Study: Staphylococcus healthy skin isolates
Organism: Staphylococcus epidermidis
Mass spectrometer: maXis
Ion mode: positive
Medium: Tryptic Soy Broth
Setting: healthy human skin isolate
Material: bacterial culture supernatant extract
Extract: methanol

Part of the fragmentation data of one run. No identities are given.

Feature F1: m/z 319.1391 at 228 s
mz:319.138 int:100; mz:277.126 int:29; mz:231.123 int:12; mz:163.060 int:5; mz:164.045 int:4; mz:278.136 int:4; mz:233.134 int:3; mz:246.105 int:2
mz:252.151 int:2; mz:203.086 int:2; mz:203.110 int:2; mz:233.116 int:2; mz:178.059 int:2; mz:221.078 int:2; mz:162.869 int:2; mz:232.792 int:2
mz:108.060 int:1; mz:146.017 int:1; mz:198.071 int:1; mz:278.105 int:1; mz:175.039 int:1; mz:186.095 int:1

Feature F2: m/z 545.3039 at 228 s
mz:229.155 int:100; mz:300.193 int:63; mz:116.072 int:52; mz:326.212 int:48; mz:173.127 int:46; mz:383.227 int:45; mz:201.122 int:32; mz:360.192 int:32
mz:302.144 int:28; mz:263.135 int:25; mz:286.176 int:23; mz:117.078 int:23; mz:217.135 int:22; mz:235.140 int:21; mz:327.217 int:21; mz:545.302 int:20
mz:343.160 int:19; mz:86.094 int:18; mz:337.215 int:18; mz:535.342 int:18; mz:230.161 int:18; mz:463.239 int:17

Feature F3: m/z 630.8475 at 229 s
mz:229.154 int:100; mz:344.180 int:22; mz:330.181 int:20; mz:215.103 int:15; mz:187.108 int:14; mz:244.131 int:14; mz:628.323 int:13; mz:199.134 int:13
mz:326.200 int:13; mz:183.149 int:11; mz:116.070 int:10; mz:211.143 int:10; mz:327.212 int:9; mz:227.104 int:9; mz:231.118 int:9; mz:245.125 int:8
mz:576.356 int:8; mz:366.176 int:8; mz:215.136 int:8; mz:195.112 int:7; mz:230.106 int:7; mz:230.148 int:7

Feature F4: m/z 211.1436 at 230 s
mz:166.119 int:100; mz:183.152 int:55; mz:154.070 int:42

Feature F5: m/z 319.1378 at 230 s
mz:319.138 int:100; mz:277.127 int:44; mz:231.118 int:10; mz:301.086 int:7; mz:164.132 int:7; mz:218.114 int:5; mz:190.079 int:5; mz:246.154 int:5
mz:167.036 int:5; mz:289.154 int:5; mz:219.115 int:5; mz:233.123 int:4; mz:308.170 int:4; mz:163.063 int:4; mz:278.138 int:4; mz:317.174 int:4
mz:272.095 int:4; mz:155.047 int:4; mz:149.043 int:3; mz:232.125 int:3; mz:174.126 int:3; mz:299.095 int:3

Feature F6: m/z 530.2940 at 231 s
mz:255.112 int:100; mz:227.116 int:91; mz:283.107 int:75; mz:229.153 int:69; mz:530.295 int:35; mz:380.159 int:28; mz:230.153 int:14; mz:284.112 int:12
mz:256.110 int:12; mz:512.260 int:10; mz:511.247 int:9; mz:493.249 int:8; mz:285.107 int:7; mz:230.108 int:7; mz:116.068 int:5; mz:127.087 int:5
mz:228.121 int:5; mz:385.205 int:5; mz:234.090 int:5; mz:284.069 int:5; mz:228.105 int:5; mz:367.159 int:5

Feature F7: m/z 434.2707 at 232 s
mz:132.102 int:100; mz:296.200 int:82; mz:197.129 int:78; mz:169.133 int:61; mz:229.151 int:61; mz:217.135 int:47; mz:395.254 int:46; mz:396.273 int:46
mz:294.186 int:45; mz:393.248 int:38; mz:213.070 int:38; mz:212.129 int:31; mz:87.103 int:30; mz:215.133 int:26; mz:417.199 int:26; mz:264.147 int:26
mz:241.091 int:23; mz:341.146 int:23; mz:86.096 int:23; mz:279.170 int:23; mz:365.261 int:23; mz:195.126 int:22

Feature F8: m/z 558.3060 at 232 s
mz:236.138 int:100; mz:264.133 int:92; mz:360.192 int:44; mz:219.115 int:41; mz:215.141 int:33; mz:229.153 int:26; mz:120.079 int:24; mz:237.121 int:22
mz:163.049 int:22; mz:230.113 int:16; mz:217.135 int:14; mz:344.182 int:14; mz:177.111 int:13; mz:410.197 int:12; mz:300.183 int:11; mz:227.110 int:11
mz:223.098 int:11; mz:151.047 int:10; mz:155.086 int:10; mz:237.146 int:10; mz:252.126 int:10; mz:215.111 int:9

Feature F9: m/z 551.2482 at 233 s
mz:551.247 int:100; mz:229.155 int:35; mz:230.108 int:23; mz:438.157 int:18; mz:217.134 int:14; mz:326.209 int:11; mz:323.104 int:11; mz:420.130 int:9
mz:86.094 int:8; mz:116.069 int:8; mz:200.140 int:8; mz:228.095 int:8; mz:305.089 int:8; mz:251.121 int:7; mz:534.233 int:7; mz:533.250 int:7
mz:287.156 int:7; mz:245.107 int:7; mz:167.109 int:6; mz:368.972 int:6; mz:175.091 int:6; mz:306.079 int:6

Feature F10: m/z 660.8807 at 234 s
mz:245.111 int:100; mz:344.180 int:53; mz:583.315 int:25; mz:197.128 int:21; mz:395.264 int:18; mz:342.178 int:16; mz:227.099 int:15; mz:229.156 int:13
mz:584.315 int:13; mz:296.194 int:12; mz:195.118 int:11; mz:455.260 int:11; mz:472.240 int:11; mz:183.147 int:10; mz:308.198 int:10; mz:486.272 int:10
mz:229.121 int:9; mz:217.131 int:9; mz:395.227 int:8; mz:396.265 int:8; mz:345.181 int:8; mz:246.121 int:7

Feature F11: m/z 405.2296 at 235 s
mz:244.128 int:100; mz:342.217 int:23; mz:370.210 int:21; mz:243.153 int:19; mz:223.140 int:17; mz:229.126 int:14; mz:226.122 int:12; mz:237.159 int:11
mz:245.134 int:11; mz:130.059 int:10; mz:227.108 int:10; mz:391.268 int:10; mz:320.198 int:9; mz:247.109 int:8; mz:336.225 int:8; mz:197.128 int:7
mz:325.212 int:7; mz:343.205 int:7; mz:371.217 int:7; mz:117.094 int:7; mz:158.031 int:7; mz:130.042 int:7

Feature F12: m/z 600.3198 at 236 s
mz:229.155 int:100; mz:360.187 int:87; mz:326.207 int:66; mz:183.147 int:56; mz:485.266 int:54; mz:230.154 int:42; mz:211.142 int:41; mz:486.258 int:40
mz:263.136 int:37; mz:372.177 int:37; mz:199.106 int:30; mz:247.118 int:30; mz:248.114 int:30; mz:116.071 int:29; mz:183.117 int:29; mz:152.065 int:29
mz:224.162 int:29; mz:460.247 int:27; mz:229.121 int:27; mz:245.134 int:25; mz:594.290 int:25; mz:342.183 int:25

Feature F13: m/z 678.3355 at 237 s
mz:678.335 int:100; mz:325.140 int:94; mz:326.207 int:57; mz:258.063 int:56; mz:353.136 int:52; mz:183.147 int:50; mz:211.143 int:31; mz:240.052 int:27
mz:563.276 int:24; mz:229.154 int:13; mz:354.137 int:13; mz:326.145 int:11; mz:245.116 int:8; mz:450.191 int:7; mz:259.067 int:7; mz:116.072 int:7
mz:212.144 int:7; mz:564.280 int:7; mz:215.143 int:6; mz:230.112 int:5; mz:327.208 int:5; mz:212.052 int:5

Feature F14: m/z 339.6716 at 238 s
mz:325.140 int:100; mz:116.069 int:86; mz:231.124 int:52; mz:258.063 int:47; mz:183.146 int:45; mz:325.111 int:22; mz:185.112 int:22; mz:328.167 int:22
mz:86.099 int:19; mz:227.095 int:19; mz:244.137 int:19; mz:117.076 int:18; mz:316.082 int:16; mz:257.081 int:15; mz:279.195 int:15; mz:241.050 int:13
mz:245.124 int:12; mz:268.081 int:12; mz:240.043 int:11; mz:101.055 int:11; mz:297.052 int:11; mz:166.126 int:9

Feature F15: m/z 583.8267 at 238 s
mz:344.180 int:100; mz:241.159 int:41; mz:360.182 int:38; mz:213.158 int:35; mz:116.072 int:27; mz:229.154 int:23; mz:227.106 int:22; mz:245.130 int:19
mz:455.279 int:19; mz:326.203 int:18; mz:342.183 int:17; mz:129.067 int:16; mz:263.134 int:15; mz:244.117 int:15; mz:345.182 int:15; mz:197.165 int:14
mz:242.154 int:13; mz:228.113 int:12; mz:215.138 int:12; mz:310.674 int:12; mz:326.168 int:11; mz:358.215 int:11

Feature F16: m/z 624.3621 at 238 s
mz:622.028 int:100; mz:229.156 int:61; mz:230.153 int:15; mz:283.124 int:11; mz:396.218 int:10; mz:269.942 int:10; mz:245.108 int:10; mz:415.980 int:9
mz:230.117 int:8; mz:475.992 int:8; mz:360.185 int:7; mz:268.930 int:7; mz:539.985 int:7; mz:211.143 int:7; mz:624.363 int:6; mz:361.195 int:6
mz:337.218 int:6; mz:622.326 int:6; mz:244.123 int:6; mz:331.958 int:6; mz:383.218 int:5; mz:292.934 int:5

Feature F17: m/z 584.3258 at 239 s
mz:326.210 int:100; mz:360.185 int:75; mz:229.153 int:67; mz:259.119 int:56; mz:242.156 int:52; mz:584.332 int:52; mz:263.143 int:50; mz:217.133 int:43
mz:183.147 int:43; mz:231.126 int:37; mz:344.184 int:31; mz:211.144 int:30; mz:116.073 int:30; mz:469.255 int:29; mz:428.264 int:28; mz:327.206 int:26
mz:196.059 int:25; mz:215.139 int:25; mz:464.233 int:25; mz:464.776 int:25; mz:342.183 int:24; mz:227.074 int:23

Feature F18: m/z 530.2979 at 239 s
mz:229.153 int:100; mz:530.298 int:60; mz:283.108 int:58; mz:255.098 int:42; mz:183.147 int:33; mz:230.155 int:31; mz:155.078 int:22; mz:213.122 int:20
mz:181.175 int:19; mz:343.212 int:19; mz:147.074 int:18; mz:208.082 int:18; mz:280.092 int:17; mz:512.277 int:17; mz:172.100 int:17; mz:284.132 int:17
mz:204.121 int:17; mz:366.122 int:17; mz:249.134 int:17; mz:254.128 int:16; mz:386.172 int:16; mz:285.158 int:15

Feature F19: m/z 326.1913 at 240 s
mz:178.085 int:100; mz:224.167 int:30; mz:244.116 int:29; mz:120.077 int:27; mz:121.092 int:22; mz:289.180 int:20; mz:168.066 int:17; mz:179.088 int:17
mz:132.082 int:16; mz:224.134 int:15; mz:197.121 int:15; mz:180.096 int:13; mz:213.150 int:13; mz:225.095 int:5; mz:293.093 int:5

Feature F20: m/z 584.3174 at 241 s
mz:231.122 int:100; mz:326.202 int:52; mz:469.254 int:50; mz:259.123 int:44; mz:211.145 int:42; mz:183.147 int:30; mz:356.170 int:29; mz:360.194 int:27
mz:344.175 int:23; mz:229.152 int:22; mz:584.311 int:15; mz:327.210 int:15; mz:116.073 int:14; mz:245.113 int:13; mz:328.217 int:11; mz:441.258 int:11
mz:212.143 int:11; mz:212.121 int:10; mz:189.072 int:9; mz:120.076 int:9; mz:164.045 int:8; mz:168.079 int:8

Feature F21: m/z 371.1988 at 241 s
mz:229.148 int:100; mz:231.124 int:53; mz:259.117 int:40; mz:259.080 int:35; mz:275.111 int:31; mz:147.066 int:24; mz:236.142 int:21; mz:356.178 int:21
mz:147.035 int:20; mz:230.164 int:19; mz:211.129 int:17; mz:229.112 int:16; mz:285.173 int:16; mz:240.044 int:15; mz:329.183 int:15; mz:148.050 int:14
mz:244.127 int:14; mz:279.144 int:12; mz:175.069 int:11; mz:253.136 int:11; mz:357.197 int:6

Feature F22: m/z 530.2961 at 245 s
mz:229.154 int:100; mz:230.164 int:22; mz:116.069 int:21; mz:348.143 int:18; mz:434.222 int:17; mz:255.116 int:17; mz:348.191 int:16; mz:268.089 int:15
mz:530.294 int:15; mz:217.131 int:15; mz:303.154 int:11; mz:433.279 int:11; mz:511.129 int:11; mz:273.136 int:11; mz:528.230 int:10; mz:321.124 int:10
mz:388.142 int:10; mz:173.118 int:9; mz:211.138 int:9; mz:341.204 int:9; mz:148.066 int:9; mz:127.081 int:9

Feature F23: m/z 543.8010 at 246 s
mz:116.070 int:100; mz:229.153 int:40; mz:233.140 int:16; mz:283.107 int:12; mz:245.127 int:11; mz:230.161 int:10; mz:326.215 int:9; mz:196.079 int:9
mz:274.103 int:8; mz:187.075 int:7; mz:358.177 int:7; mz:414.169 int:7; mz:213.126 int:7; mz:245.096 int:7; mz:365.152 int:7; mz:147.079 int:7
mz:265.122 int:6; mz:480.485 int:6; mz:120.086 int:6; mz:227.090 int:6; mz:156.124 int:6; mz:190.081 int:6

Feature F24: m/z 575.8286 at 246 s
mz:342.172 int:100; mz:360.191 int:62; mz:183.148 int:50; mz:229.155 int:50; mz:473.283 int:49; mz:344.181 int:46; mz:197.172 int:46; mz:245.087 int:45
mz:268.095 int:43; mz:230.112 int:37; mz:200.137 int:37; mz:225.156 int:33; mz:295.110 int:33; mz:283.134 int:30; mz:298.159 int:30; mz:428.275 int:30
mz:308.166 int:30; mz:474.268 int:29; mz:263.138 int:29; mz:472.287 int:29; mz:326.207 int:29; mz:239.116 int:28

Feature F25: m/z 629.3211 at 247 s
mz:230.114 int:100; mz:301.126 int:74; mz:273.136 int:72; mz:326.208 int:72; mz:231.114 int:55; mz:511.261 int:54; mz:229.155 int:45; mz:183.148 int:43
mz:211.147 int:38; mz:512.269 int:37; mz:399.186 int:35; mz:130.057 int:33; mz:206.058 int:33; mz:245.119 int:33; mz:483.263 int:30; mz:511.206 int:29
mz:626.323 int:28; mz:360.192 int:27; mz:302.143 int:26; mz:116.073 int:25; mz:530.312 int:22; mz:398.173 int:20

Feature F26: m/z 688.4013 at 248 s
mz:344.176 int:100; mz:211.145 int:91; mz:688.395 int:91; mz:229.153 int:89; mz:227.101 int:83; mz:183.150 int:69; mz:250.118 int:54; mz:583.335 int:50
mz:230.119 int:45; mz:222.127 int:41; mz:244.133 int:39; mz:363.197 int:37; mz:573.337 int:36; mz:118.089 int:35; mz:308.190 int:35; mz:245.127 int:33
mz:326.212 int:32; mz:230.158 int:30; mz:584.329 int:30; mz:228.108 int:28; mz:199.104 int:28; mz:229.120 int:25

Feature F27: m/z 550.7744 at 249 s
mz:230.114 int:100; mz:229.152 int:83; mz:326.200 int:74; mz:245.107 int:50; mz:213.083 int:47; mz:233.138 int:38; mz:244.123 int:32; mz:230.079 int:30
mz:192.089 int:27; mz:159.096 int:27; mz:292.139 int:26; mz:212.095 int:25; mz:338.226 int:25; mz:505.298 int:25; mz:118.086 int:25; mz:456.294 int:24
mz:200.142 int:23; mz:404.157 int:22; mz:406.178 int:22; mz:331.155 int:22; mz:166.000 int:21; mz:259.140 int:20

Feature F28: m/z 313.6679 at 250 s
mz:273.133 int:100; mz:116.068 int:44; mz:301.132 int:43; mz:178.059 int:23; mz:206.056 int:22; mz:274.141 int:18; mz:160.052 int:12; mz:302.127 int:11
mz:295.234 int:10; mz:200.160 int:10; mz:98.113 int:7; mz:187.111 int:7; mz:111.078 int:6; mz:154.145 int:6; mz:184.129 int:6; mz:289.241 int:6
mz:183.208 int:5; mz:257.103 int:5; mz:188.052 int:5; mz:208.815 int:5; mz:267.152 int:5; mz:97.084 int:4

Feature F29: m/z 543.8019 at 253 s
mz:116.071 int:100; mz:229.155 int:58; mz:117.076 int:17; mz:233.142 int:16; mz:261.133 int:11; mz:230.153 int:8; mz:227.102 int:7; mz:183.148 int:7
mz:420.166 int:6; mz:245.110 int:5; mz:327.200 int:5; mz:358.186 int:5; mz:217.111 int:5; mz:358.146 int:5; mz:211.149 int:5; mz:215.133 int:5
mz:244.119 int:5; mz:326.193 int:4; mz:373.168 int:4; mz:477.256 int:4; mz:541.349 int:4; mz:473.266 int:4

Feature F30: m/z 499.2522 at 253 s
mz:243.115 int:100; mz:271.104 int:70; mz:499.253 int:44; mz:116.071 int:43; mz:244.110 int:30; mz:215.117 int:28; mz:87.098 int:19; mz:272.113 int:19
mz:239.171 int:18; mz:229.163 int:17; mz:368.149 int:17; mz:321.099 int:16; mz:326.091 int:15; mz:172.070 int:15; mz:408.093 int:15; mz:478.709 int:14
mz:301.132 int:14; mz:213.090 int:14; mz:465.251 int:14; mz:219.175 int:13; mz:339.201 int:13; mz:343.237 int:13

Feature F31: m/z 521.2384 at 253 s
mz:245.106 int:100; mz:266.165 int:91; mz:519.268 int:89; mz:408.162 int:88; mz:263.135 int:82; mz:211.147 int:78; mz:217.136 int:75; mz:116.069 int:74
mz:346.170 int:71; mz:216.124 int:65; mz:229.140 int:64; mz:384.227 int:64; mz:498.200 int:64; mz:160.058 int:63; mz:318.099 int:62; mz:187.106 int:60
mz:119.086 int:59; mz:189.125 int:58; mz:260.149 int:56; mz:323.077 int:56; mz:345.145 int:56; mz:250.157 int:55

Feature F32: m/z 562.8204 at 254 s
mz:230.110 int:100; mz:344.189 int:64; mz:221.093 int:61; mz:193.102 int:50; mz:199.142 int:45; mz:455.264 int:34; mz:229.156 int:33; mz:172.150 int:32
mz:229.132 int:31; mz:227.108 int:30; mz:120.085 int:28; mz:198.125 int:25; mz:344.161 int:25; mz:243.148 int:23; mz:339.214 int:22; mz:349.201 int:21
mz:118.081 int:21; mz:329.178 int:20; mz:311.154 int:20; mz:215.133 int:19; mz:217.130 int:19; mz:218.140 int:19

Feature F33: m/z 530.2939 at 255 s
mz:229.155 int:100; mz:530.291 int:69; mz:230.158 int:23; mz:466.280 int:23; mz:274.166 int:20; mz:421.218 int:18; mz:225.117 int:15; mz:342.174 int:15
mz:326.222 int:14; mz:428.208 int:14; mz:245.104 int:14; mz:330.015 int:13; mz:215.148 int:13; mz:244.138 int:13; mz:464.227 int:13; mz:184.127 int:12
mz:230.099 int:12; mz:204.106 int:12; mz:393.187 int:12; mz:446.171 int:12; mz:527.169 int:12; mz:253.198 int:12

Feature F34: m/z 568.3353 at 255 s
mz:230.112 int:100; mz:193.094 int:54; mz:221.089 int:31; mz:230.088 int:17; mz:222.096 int:14; mz:468.248 int:11; mz:243.134 int:10; mz:226.120 int:10
mz:230.151 int:10; mz:231.124 int:9; mz:568.336 int:9; mz:339.206 int:8; mz:401.701 int:7; mz:120.072 int:7; mz:282.087 int:7; mz:522.281 int:7
mz:550.279 int:7; mz:437.241 int:7; mz:229.155 int:6; mz:522.345 int:6; mz:507.260 int:6; mz:132.100 int:6

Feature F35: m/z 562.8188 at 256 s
mz:230.113 int:100; mz:193.100 int:59; mz:199.143 int:41; mz:171.149 int:36; mz:221.093 int:23; mz:344.179 int:22; mz:355.157 int:20; mz:339.205 int:17
mz:245.071 int:17; mz:229.152 int:16; mz:175.106 int:16; mz:227.103 int:16; mz:120.075 int:14; mz:296.199 int:14; mz:229.104 int:14; mz:354.156 int:14
mz:468.252 int:14; mz:468.209 int:13; mz:245.089 int:12; mz:503.244 int:12; mz:215.158 int:12; mz:447.203 int:12

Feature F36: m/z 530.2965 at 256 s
mz:229.154 int:100; mz:530.302 int:53; mz:227.125 int:37; mz:225.177 int:24; mz:127.092 int:23; mz:528.220 int:23; mz:245.133 int:22; mz:197.135 int:22
mz:155.078 int:21; mz:203.096 int:21; mz:337.245 int:21; mz:339.200 int:21; mz:380.142 int:20; mz:117.073 int:20; mz:267.142 int:20; mz:319.109 int:19
mz:303.132 int:19; mz:400.205 int:19; mz:408.221 int:19; mz:118.089 int:19; mz:217.122 int:19; mz:179.055 int:18

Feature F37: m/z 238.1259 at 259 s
mz:238.124 int:100; mz:100.028 int:11; mz:97.106 int:8; mz:195.106 int:7; mz:197.088 int:6; mz:208.061 int:4

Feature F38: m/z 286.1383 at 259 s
mz:241.099 int:100; mz:161.014 int:52; mz:217.151 int:52; mz:120.081 int:51; mz:172.992 int:49; mz:267.009 int:40; mz:284.122 int:39; mz:266.245 int:35
mz:276.067 int:26; mz:172.136 int:17

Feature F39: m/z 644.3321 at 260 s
mz:229.156 int:100; mz:283.109 int:33; mz:380.156 int:22; mz:493.244 int:18; mz:644.336 int:16; mz:255.110 int:16; mz:340.187 int:15; mz:341.188 int:12
mz:624.340 int:11; mz:227.118 int:10; mz:493.283 int:9; mz:230.159 int:9; mz:416.153 int:8; mz:465.254 int:8; mz:360.182 int:7; mz:389.192 int:5
mz:183.145 int:5; mz:381.163 int:5; mz:229.099 int:5; mz:257.147 int:5; mz:326.215 int:5; mz:264.145 int:4

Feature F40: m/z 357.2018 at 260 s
mz:247.122 int:100; mz:229.154 int:41; mz:86.094 int:14; mz:275.110 int:14; mz:133.113 int:13; mz:260.038 int:12; mz:328.133 int:12; mz:241.189 int:12
mz:183.152 int:11; mz:186.149 int:11; mz:254.088 int:10; mz:276.117 int:10; mz:170.067 int:9; mz:191.055 int:8; mz:291.179 int:7; mz:291.091 int:6
mz:149.070 int:5; mz:340.070 int:4; mz:184.007 int:3

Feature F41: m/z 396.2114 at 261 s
mz:229.154 int:100; mz:325.135 int:44; mz:211.141 int:26; mz:183.144 int:23; mz:230.149 int:22; mz:394.158 int:21; mz:353.129 int:21; mz:304.150 int:20
mz:259.045 int:20; mz:120.063 int:19; mz:132.102 int:16; mz:256.999 int:13; mz:195.122 int:12; mz:205.135 int:12; mz:260.117 int:12; mz:302.068 int:12
mz:213.122 int:12; mz:258.062 int:12; mz:330.159 int:12; mz:244.133 int:12; mz:255.087 int:12; mz:333.050 int:11

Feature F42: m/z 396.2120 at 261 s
mz:325.138 int:100; mz:229.154 int:98; mz:353.134 int:61; mz:231.124 int:39; mz:116.069 int:31; mz:259.109 int:31; mz:230.162 int:30; mz:229.122 int:26
mz:132.107 int:19; mz:263.080 int:19; mz:154.152 int:18; mz:258.065 int:17; mz:168.061 int:17; mz:183.147 int:17; mz:379.263 int:15; mz:244.128 int:14
mz:259.073 int:14; mz:323.209 int:13; mz:205.067 int:13; mz:321.092 int:13; mz:279.162 int:13; mz:284.083 int:13

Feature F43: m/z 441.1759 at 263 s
mz:266.129 int:100; mz:441.180 int:61; mz:294.118 int:32; mz:439.294 int:17; mz:185.070 int:13; mz:324.228 int:11; mz:326.224 int:10; mz:206.082 int:9
mz:195.050 int:9; mz:229.158 int:9; mz:295.120 int:8; mz:252.115 int:8; mz:188.147 int:7; mz:264.071 int:7; mz:267.133 int:7; mz:296.099 int:7
mz:239.164 int:7; mz:255.200 int:7; mz:310.158 int:7; mz:244.140 int:7; mz:333.011 int:7; mz:248.116 int:6

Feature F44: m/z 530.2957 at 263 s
mz:229.156 int:100; mz:530.301 int:31; mz:230.152 int:25; mz:129.103 int:20; mz:169.095 int:18; mz:170.121 int:18; mz:376.224 int:18; mz:511.293 int:17
mz:478.227 int:16; mz:511.253 int:15; mz:222.098 int:15; mz:274.156 int:15; mz:283.014 int:14; mz:301.137 int:14; mz:120.064 int:13; mz:272.139 int:13
mz:273.137 int:13; mz:274.133 int:13; mz:353.206 int:13; mz:110.067 int:13; mz:242.133 int:13; mz:273.090 int:13

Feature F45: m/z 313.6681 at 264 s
mz:116.070 int:100; mz:273.135 int:63; mz:301.130 int:44; mz:206.054 int:18; mz:274.142 int:13; mz:188.045 int:12; mz:211.146 int:11; mz:302.130 int:10
mz:231.122 int:9; mz:183.143 int:8; mz:86.093 int:7; mz:166.124 int:4; mz:212.143 int:4; mz:205.075 int:4; mz:252.084 int:4; mz:273.081 int:3
mz:186.106 int:3; mz:203.143 int:3; mz:87.106 int:2; mz:229.087 int:2; mz:189.072 int:2; mz:117.077 int:2

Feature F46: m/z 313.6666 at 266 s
mz:301.129 int:100; mz:116.070 int:79; mz:273.136 int:73; mz:183.143 int:49; mz:302.130 int:28; mz:207.059 int:22; mz:274.139 int:21; mz:271.078 int:19
mz:298.245 int:19; mz:205.077 int:17; mz:175.149 int:16; mz:117.074 int:15; mz:267.183 int:14; mz:159.018 int:14; mz:275.148 int:14; mz:206.055 int:13
mz:237.188 int:13; mz:280.254 int:13; mz:231.114 int:12; mz:86.103 int:10; mz:169.069 int:10; mz:272.262 int:10

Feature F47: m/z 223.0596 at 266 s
mz:223.063 int:100; mz:208.995 int:28; mz:174.075 int:22; mz:190.999 int:21; mz:182.984 int:20; mz:205.166 int:15; mz:110.108 int:13; mz:208.031 int:12

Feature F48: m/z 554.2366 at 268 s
mz:292.108 int:100; mz:264.113 int:42; mz:264.080 int:25; mz:245.115 int:16; mz:293.109 int:16; mz:360.191 int:15; mz:195.056 int:15; mz:229.149 int:14
mz:265.112 int:13; mz:552.367 int:12; mz:229.104 int:11; mz:263.131 int:10; mz:213.060 int:9; mz:326.201 int:9; mz:323.111 int:8; mz:101.070 int:7
mz:244.121 int:7; mz:220.080 int:7; mz:160.064 int:6; mz:231.121 int:6; mz:321.007 int:6; mz:338.927 int:6

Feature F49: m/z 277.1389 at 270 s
mz:277.137 int:100; mz:117.073 int:31; mz:181.013 int:21; mz:213.048 int:15; mz:237.072 int:14; mz:243.190 int:14; mz:233.123 int:12; mz:85.072 int:10
mz:197.163 int:10

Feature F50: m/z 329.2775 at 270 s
mz:319.102 int:100; mz:245.127 int:98; mz:302.096 int:97; mz:147.106 int:83; mz:266.905 int:83; mz:284.085 int:83; mz:129.100 int:82; mz:310.240 int:78
mz:173.111 int:73; mz:221.102 int:72; mz:268.270 int:70; mz:327.125 int:65; mz:286.149 int:63; mz:313.262 int:58; mz:99.040 int:27

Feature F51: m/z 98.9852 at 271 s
mz:98.985 int:100; mz:98.961 int:29

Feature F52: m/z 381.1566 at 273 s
mz:381.155 int:100; mz:231.128 int:39; mz:273.138 int:30; mz:268.148 int:17; mz:295.125 int:16; mz:307.163 int:16; mz:188.040 int:15; mz:123.083 int:15
mz:105.036 int:13; mz:116.076 int:13; mz:185.089 int:13; mz:229.156 int:12; mz:248.979 int:12; mz:356.161 int:12; mz:319.211 int:11; mz:348.160 int:11
mz:344.194 int:10; mz:259.141 int:10; mz:199.112 int:10; mz:235.151 int:9; mz:301.120 int:9; mz:206.055 int:9

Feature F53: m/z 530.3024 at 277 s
mz:229.151 int:100; mz:284.147 int:30; mz:217.139 int:29; mz:331.156 int:28; mz:130.039 int:26; mz:235.041 int:25; mz:328.201 int:24; mz:101.103 int:24
mz:364.181 int:24; mz:528.215 int:23; mz:351.125 int:23; mz:225.126 int:22; mz:273.151 int:22; mz:286.127 int:22; mz:463.217 int:21; mz:299.094 int:21
mz:400.220 int:20; mz:164.110 int:20; mz:339.198 int:20; mz:86.095 int:19; mz:155.082 int:19; mz:286.163 int:19

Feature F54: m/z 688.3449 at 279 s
mz:326.204 int:100; mz:335.149 int:51; mz:363.143 int:37; mz:211.144 int:32; mz:460.196 int:27; mz:229.156 int:26; mz:688.352 int:25; mz:183.151 int:19
mz:573.273 int:18; mz:327.204 int:16; mz:461.179 int:12; mz:268.081 int:12; mz:584.330 int:11; mz:326.162 int:10; mz:240.073 int:10; mz:686.365 int:10
mz:244.120 int:10; mz:574.277 int:10; mz:461.206 int:9; mz:686.332 int:9; mz:228.106 int:8; mz:194.056 int:8

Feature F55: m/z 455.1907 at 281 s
mz:280.140 int:100; mz:308.126 int:53; mz:281.142 int:36; mz:215.138 int:31; mz:204.057 int:29; mz:326.205 int:29; mz:157.124 int:28; mz:185.070 int:28
mz:124.109 int:23; mz:265.044 int:22; mz:167.061 int:22; mz:296.089 int:21; mz:142.936 int:20; mz:183.136 int:19; mz:255.057 int:19; mz:209.098 int:18
mz:245.123 int:18; mz:323.135 int:17; mz:240.910 int:17; mz:262.134 int:17; mz:212.083 int:16; mz:164.920 int:15

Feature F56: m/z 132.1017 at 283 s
mz:132.102 int:100; mz:86.095 int:30

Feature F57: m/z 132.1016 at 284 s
mz:132.100 int:100; mz:86.097 int:28; mz:108.904 int:7; mz:86.070 int:6

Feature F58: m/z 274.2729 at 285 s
mz:274.269 int:100; mz:233.009 int:12; mz:251.029 int:12; mz:230.059 int:11; mz:244.894 int:11; mz:155.109 int:10; mz:183.110 int:8; mz:223.037 int:8
mz:247.988 int:5

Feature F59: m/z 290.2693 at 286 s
mz:290.270 int:100; mz:242.251 int:29; mz:251.147 int:25; mz:86.099 int:23; mz:178.131 int:19; mz:116.069 int:17; mz:117.075 int:17; mz:274.184 int:15
mz:224.146 int:14; mz:233.119 int:13; mz:223.147 int:11; mz:252.153 int:11; mz:211.198 int:10

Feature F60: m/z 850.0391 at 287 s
mz:807.997 int:100; mz:809.006 int:17; mz:675.978 int:11; mz:807.868 int:11; mz:299.089 int:11; mz:407.166 int:11; mz:807.921 int:11; mz:251.113 int:10
mz:281.117 int:10; mz:238.958 int:10; mz:656.970 int:10; mz:580.217 int:9; mz:250.907 int:9; mz:655.990 int:9; mz:319.937 int:9; mz:387.257 int:9
mz:611.980 int:8; mz:251.134 int:8; mz:342.123 int:8; mz:353.191 int:8; mz:228.917 int:8; mz:771.306 int:8
